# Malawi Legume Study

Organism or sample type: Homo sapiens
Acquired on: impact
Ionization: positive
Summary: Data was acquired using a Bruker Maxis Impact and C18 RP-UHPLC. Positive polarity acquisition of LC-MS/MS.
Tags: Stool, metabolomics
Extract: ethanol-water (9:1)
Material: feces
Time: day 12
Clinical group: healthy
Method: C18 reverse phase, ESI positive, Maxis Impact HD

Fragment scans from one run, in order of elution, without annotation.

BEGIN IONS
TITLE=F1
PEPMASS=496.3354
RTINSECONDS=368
86.096 24
104.106 196
124.999 54
184.072 506
185.074 33
313.270 26
478.324 37
496.336 999
END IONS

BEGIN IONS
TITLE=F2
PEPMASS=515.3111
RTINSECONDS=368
86.094 98
104.106 870
146.979 127
184.071 76
198.962 48
216.978 53
313.271 316
459.245 999
460.247 169
478.329 104
485.777 66
513.810 49
515.312 791
END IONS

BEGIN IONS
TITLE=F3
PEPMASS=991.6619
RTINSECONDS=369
104.105 62
184.071 763
185.074 72
313.272 71
459.245 61
478.326 92
496.335 999
497.339 301
498.339 35
518.310 61
600.432 37
991.662 499
END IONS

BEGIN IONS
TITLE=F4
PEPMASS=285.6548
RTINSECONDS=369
86.102 349
112.993 481
116.003 226
148.036 396
154.941 462
155.066 264
181.053 349
184.065 999
203.072 292
228.120 226
244.291 245
266.147 226
266.967 358
277.125 320
END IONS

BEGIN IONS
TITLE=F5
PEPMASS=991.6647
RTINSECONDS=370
104.106 182
184.072 688
185.078 97
313.270 82
478.326 68
496.337 999
497.345 301
498.338 77
518.314 64
991.663 833
END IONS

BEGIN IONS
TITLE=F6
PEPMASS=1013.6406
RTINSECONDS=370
104.105 729
146.979 149
184.071 166
313.273 113
459.244 999
460.245 196
518.265 91
518.318 924
519.322 259
805.470 83
894.558 87
1010.639 153
1011.682 72
1013.646 531
END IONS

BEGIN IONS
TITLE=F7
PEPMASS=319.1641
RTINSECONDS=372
86.095 171
95.086 93
104.104 78
131.003 125
139.028 86
165.096 78
166.024 86
184.073 140
239.172 75
240.258 88
259.145 83
276.339 88
279.143 75
319.167 999
END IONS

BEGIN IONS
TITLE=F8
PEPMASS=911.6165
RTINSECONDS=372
139.058 50
187.202 57
253.033 52
265.833 57
315.983 52
328.889 52
388.011 59
436.364 52
451.519 50
517.546 65
518.319 79
682.289 59
874.148 63
911.622 999
END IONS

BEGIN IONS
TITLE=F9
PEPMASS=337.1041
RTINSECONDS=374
132.984 36
135.117 59
165.127 38
226.014 52
254.069 67
276.028 38
280.100 54
281.121 63
288.149 94
313.202 44
323.996 61
327.786 65
335.177 50
337.102 999
END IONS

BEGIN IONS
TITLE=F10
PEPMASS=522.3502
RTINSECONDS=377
86.095 30
88.038 36
104.106 172
184.073 513
339.289 51
460.250 65
461.242 31
504.349 33
519.278 47
519.327 89
520.266 46
520.309 60
520.334 74
522.349 999
END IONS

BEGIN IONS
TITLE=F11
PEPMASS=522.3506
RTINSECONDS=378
86.095 38
104.106 186
105.104 25
124.998 48
184.072 614
185.076 59
258.107 35
339.296 51
341.302 45
460.257 39
504.343 43
519.317 59
520.334 40
522.351 999
END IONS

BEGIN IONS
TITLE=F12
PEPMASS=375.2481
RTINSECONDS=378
116.953 62
140.066 99
144.031 102
149.127 80
240.085 68
242.988 83
245.154 71
333.147 59
351.109 74
352.214 65
358.346 71
368.236 55
373.213 86
375.247 999
END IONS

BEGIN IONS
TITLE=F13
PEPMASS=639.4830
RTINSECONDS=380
321.205 110
337.109 66
339.178 44
339.220 906
340.224 169
345.235 49
357.228 808
358.232 259
359.231 46
375.239 434
376.239 61
377.248 45
380.247 59
639.482 999
END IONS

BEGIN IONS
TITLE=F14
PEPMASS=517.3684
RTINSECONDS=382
86.098 29
104.107 280
146.979 78
184.035 35
184.072 403
313.276 53
313.309 37
335.255 54
400.266 34
459.244 186
460.254 62
515.244 33
515.824 35
517.367 999
END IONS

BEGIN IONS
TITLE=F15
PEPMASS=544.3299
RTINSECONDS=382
104.109 112
120.080 69
125.027 86
332.742 69
339.290 103
438.031 81
441.191 84
448.926 84
485.258 593
486.170 72
486.270 127
493.240 81
541.837 69
544.334 999
END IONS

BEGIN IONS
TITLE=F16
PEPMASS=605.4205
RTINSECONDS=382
104.108 116
187.003 83
232.127 83
281.135 68
303.138 73
345.213 83
348.685 88
526.535 88
544.338 73
551.474 81
571.504 118
594.515 70
602.283 181
605.419 999
END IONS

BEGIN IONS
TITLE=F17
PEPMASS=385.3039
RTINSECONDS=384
95.079 520
131.089 520
133.101 500
135.102 666
137.130 603
144.099 562
159.015 728
169.128 749
175.117 687
184.078 999
290.215 583
304.191 583
325.128 666
367.341 624
END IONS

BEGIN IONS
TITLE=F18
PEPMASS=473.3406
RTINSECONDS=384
117.092 95
146.112 69
175.131 154
198.924 61
233.168 90
240.876 67
283.151 69
300.264 90
312.032 67
383.214 74
412.338 61
428.800 69
470.389 59
473.342 999
END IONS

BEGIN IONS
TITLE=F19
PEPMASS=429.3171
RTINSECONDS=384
85.028 86
133.048 74
137.025 71
144.092 68
188.925 63
221.899 101
269.920 56
283.890 99
325.218 61
325.319 56
385.242 58
426.354 167
427.355 340
429.317 999
END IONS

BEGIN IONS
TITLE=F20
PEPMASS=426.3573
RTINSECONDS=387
85.028 626
144.099 203
209.102 117
210.152 113
220.088 117
257.936 103
283.177 93
300.959 93
319.007 97
361.172 137
373.222 107
408.305 123
424.336 206
426.354 999
END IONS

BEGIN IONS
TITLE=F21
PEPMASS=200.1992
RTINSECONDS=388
83.084 102
86.096 82
111.113 73
135.950 86
175.148 76
176.980 109
177.070 89
200.199 999
END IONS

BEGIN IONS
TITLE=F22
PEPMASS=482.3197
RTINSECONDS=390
104.111 257
184.072 418
216.061 180
299.256 120
310.303 137
321.266 124
339.288 317
341.304 999
342.311 328
438.274 130
465.341 170
465.378 230
480.341 374
482.324 144
END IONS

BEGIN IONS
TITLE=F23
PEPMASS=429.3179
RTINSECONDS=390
90.974 86
113.058 92
132.979 106
196.862 74
269.166 74
318.206 74
382.054 83
398.196 86
413.171 80
424.338 83
425.899 89
427.142 74
427.360 286
429.316 999
END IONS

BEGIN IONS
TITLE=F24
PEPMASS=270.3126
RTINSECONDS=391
80.945 31
83.084 30
85.098 34
154.953 37
177.043 51
195.036 51
221.133 62
231.128 34
246.967 24
251.271 35
254.240 32
255.227 45
270.315 999
END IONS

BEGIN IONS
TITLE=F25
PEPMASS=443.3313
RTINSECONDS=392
82.944 87
163.145 77
189.128 77
198.966 80
203.179 83
241.042 70
254.989 77
277.084 77
333.272 77
340.225 90
355.134 83
357.020 107
405.189 73
443.331 999
END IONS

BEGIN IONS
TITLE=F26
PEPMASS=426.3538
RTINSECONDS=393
83.085 83
85.026 220
121.062 66
140.075 126
233.173 77
261.020 89
303.053 77
312.874 72
337.147 77
367.259 92
383.209 83
392.227 92
424.339 198
426.353 999
END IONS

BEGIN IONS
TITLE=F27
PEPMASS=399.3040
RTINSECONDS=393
112.991 65
118.918 72
137.026 75
206.936 139
219.075 99
226.880 65
314.857 65
339.171 109
340.223 80
347.120 92
377.996 117
397.289 124
397.359 65
399.302 999
END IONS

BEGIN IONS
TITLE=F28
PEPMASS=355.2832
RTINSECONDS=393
94.037 101
97.102 51
109.099 76
118.070 76
152.944 63
179.980 66
193.116 66
260.745 70
299.276 85
302.162 76
313.304 66
338.204 70
350.294 89
355.281 999
END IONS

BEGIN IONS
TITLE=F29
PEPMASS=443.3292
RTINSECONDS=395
109.099 49
145.098 53
167.106 58
169.064 49
183.009 60
273.141 69
303.219 53
313.193 93
316.064 62
351.039 65
376.081 67
427.386 56
441.380 160
443.332 999
END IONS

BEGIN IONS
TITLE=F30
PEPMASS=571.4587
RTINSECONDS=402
89.058 824
133.085 756
177.107 999
244.953 513
313.272 459
353.186 459
366.998 364
371.226 932
372.230 675
386.266 364
428.472 459
513.284 378
553.422 999
569.457 445
END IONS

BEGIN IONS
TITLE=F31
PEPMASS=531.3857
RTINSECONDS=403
86.091 12
184.072 14
189.085 14
263.042 18
317.924 13
327.290 14
332.947 19
337.195 22
337.273 19
401.258 12
415.780 12
417.198 14
529.469 14
531.385 999
END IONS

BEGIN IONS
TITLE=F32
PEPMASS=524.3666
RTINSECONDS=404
104.106 87
124.998 43
167.086 41
177.107 58
184.038 58
184.072 999
215.143 51
327.199 80
339.285 74
341.301 70
393.212 43
509.393 77
522.372 53
524.369 415
END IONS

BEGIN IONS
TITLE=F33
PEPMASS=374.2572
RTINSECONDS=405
102.090 80
116.073 75
119.086 89
147.104 75
149.011 134
214.122 87
243.139 82
245.226 120
259.121 103
263.235 110
337.201 178
337.282 122
338.266 80
374.254 999
END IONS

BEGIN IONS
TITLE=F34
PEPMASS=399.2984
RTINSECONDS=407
97.064 852
175.010 588
231.072 558
242.173 676
246.013 647
259.044 558
264.931 735
267.940 558
269.935 558
287.137 764
310.274 617
316.164 500
340.228 793
342.111 999
END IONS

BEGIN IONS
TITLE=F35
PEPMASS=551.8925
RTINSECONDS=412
101.098 389
117.091 736
175.099 347
175.133 375
184.073 999
198.964 375
283.019 527
299.341 430
342.306 444
347.165 375
349.262 333
369.331 597
490.731 347
544.283 347
END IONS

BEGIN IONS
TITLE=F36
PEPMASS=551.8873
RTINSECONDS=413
114.062 551
117.082 534
175.126 586
186.123 999
244.169 999
249.181 482
283.213 568
342.313 500
367.317 465
522.350 534
524.453 517
534.319 620
548.681 534
549.280 568
END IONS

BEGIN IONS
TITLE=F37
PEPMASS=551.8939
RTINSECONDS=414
81.033 293
117.090 999
175.949 247
184.070 339
186.124 449
264.937 238
273.129 284
278.984 339
401.289 238
468.176 275
540.203 293
543.376 257
549.318 330
551.889 321
END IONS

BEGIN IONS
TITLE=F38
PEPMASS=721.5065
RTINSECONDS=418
87.979 102
167.103 74
184.067 114
209.113 80
282.279 182
302.918 87
331.216 80
466.244 84
473.802 87
510.179 80
515.414 148
555.276 84
684.531 77
721.511 999
END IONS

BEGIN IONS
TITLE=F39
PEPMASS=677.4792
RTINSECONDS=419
104.106 72
170.964 64
196.016 72
200.846 96
225.013 69
247.106 67
387.120 67
462.194 80
537.504 80
538.507 64
578.057 118
620.774 80
673.530 64
677.483 999
END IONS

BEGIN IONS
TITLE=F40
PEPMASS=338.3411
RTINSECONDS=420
99.082 302
109.012 513
114.086 302
128.107 316
135.114 828
184.076 289
212.182 407
214.944 342
215.061 289
221.080 355
261.071 631
283.174 302
303.308 447
338.344 999
END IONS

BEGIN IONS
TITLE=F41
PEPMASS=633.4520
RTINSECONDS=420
184.071 36
238.070 36
298.985 44
300.180 60
310.966 55
311.145 85
338.100 60
347.225 36
443.238 36
502.141 59
536.306 42
567.361 42
605.284 36
633.454 999
END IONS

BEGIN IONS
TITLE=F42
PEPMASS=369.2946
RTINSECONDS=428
161.134 510
165.158 616
169.159 574
179.062 638
191.027 489
197.113 510
202.932 553
215.166 468
237.117 595
259.243 510
324.326 999
351.038 510
354.339 468
367.314 383
END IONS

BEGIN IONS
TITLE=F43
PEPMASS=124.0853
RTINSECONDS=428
83.060 36
84.960 39
106.066 41
124.086 999
END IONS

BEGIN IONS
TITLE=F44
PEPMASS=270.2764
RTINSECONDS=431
85.104 700
111.118 524
125.131 774
133.969 725
146.963 999
177.954 725
192.003 550
249.143 575
252.226 600
254.247 500
262.269 575
265.249 475
END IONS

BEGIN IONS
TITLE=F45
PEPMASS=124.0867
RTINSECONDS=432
123.044 17
123.092 148
123.962 17
124.039 35
124.087 999
END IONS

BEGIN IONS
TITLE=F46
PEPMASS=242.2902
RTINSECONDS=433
135.118 694
170.067 610
182.082 666
183.080 500
197.092 999
216.123 583
224.936 749
225.978 472
END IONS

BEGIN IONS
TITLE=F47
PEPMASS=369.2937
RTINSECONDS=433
96.090 118
115.078 95
118.053 62
195.908 62
197.079 62
203.179 82
268.270 56
299.196 59
310.319 72
324.316 108
326.218 151
369.295 999
END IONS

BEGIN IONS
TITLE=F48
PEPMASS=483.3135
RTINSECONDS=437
99.115 107
167.091 103
216.063 206
217.064 90
293.227 90
310.328 123
313.268 256
341.303 999
342.301 83
400.744 93
462.712 80
464.308 230
465.356 80
481.256 93
END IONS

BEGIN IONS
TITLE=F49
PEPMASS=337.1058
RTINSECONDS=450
139.151 26
184.889 23
244.837 38
255.137 24
259.969 67
282.093 26
285.207 47
300.804 34
307.024 46
331.216 34
335.196 58
335.219 102
335.307 36
337.108 999
END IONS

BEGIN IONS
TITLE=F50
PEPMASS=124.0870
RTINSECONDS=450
115.966 41
124.086 999
END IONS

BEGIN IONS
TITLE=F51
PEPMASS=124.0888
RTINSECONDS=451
83.060 37
117.961 30
124.087 999
END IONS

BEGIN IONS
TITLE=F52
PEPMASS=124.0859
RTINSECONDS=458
97.300 37
124.087 999
END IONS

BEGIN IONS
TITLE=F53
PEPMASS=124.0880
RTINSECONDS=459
123.091 158
123.468 20
124.087 999
END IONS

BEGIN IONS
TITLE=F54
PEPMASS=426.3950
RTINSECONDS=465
121.101 149
166.088 86
166.126 86
184.131 359
240.278 74
242.285 302
243.289 88
253.890 77
385.237 126
408.381 999
409.390 253
410.407 83
424.343 129
426.399 697
END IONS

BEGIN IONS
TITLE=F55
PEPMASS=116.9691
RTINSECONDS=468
74.937 999
116.967 696
END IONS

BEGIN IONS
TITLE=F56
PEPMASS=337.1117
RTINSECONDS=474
80.947 999
118.972 936
198.182 687
242.845 718
318.133 531
319.346 781
321.049 718
335.192 781
335.238 687
END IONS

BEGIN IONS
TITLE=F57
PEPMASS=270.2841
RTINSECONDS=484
111.116 851
167.141 962
230.090 999
230.148 814
254.250 777
END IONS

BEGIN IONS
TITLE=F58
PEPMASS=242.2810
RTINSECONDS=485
116.967 457
156.976 514
174.028 714
184.857 685
185.891 514
213.132 999
225.147 799
END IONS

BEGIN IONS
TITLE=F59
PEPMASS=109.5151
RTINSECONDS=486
87.006 65
88.004 351
96.988 39
97.010 999
98.014 85
106.015 390
END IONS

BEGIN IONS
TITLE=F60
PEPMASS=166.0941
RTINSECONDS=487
81.871 82
84.045 67
107.059 82
120.083 76
124.087 999
125.091 124
148.087 73
150.062 91
END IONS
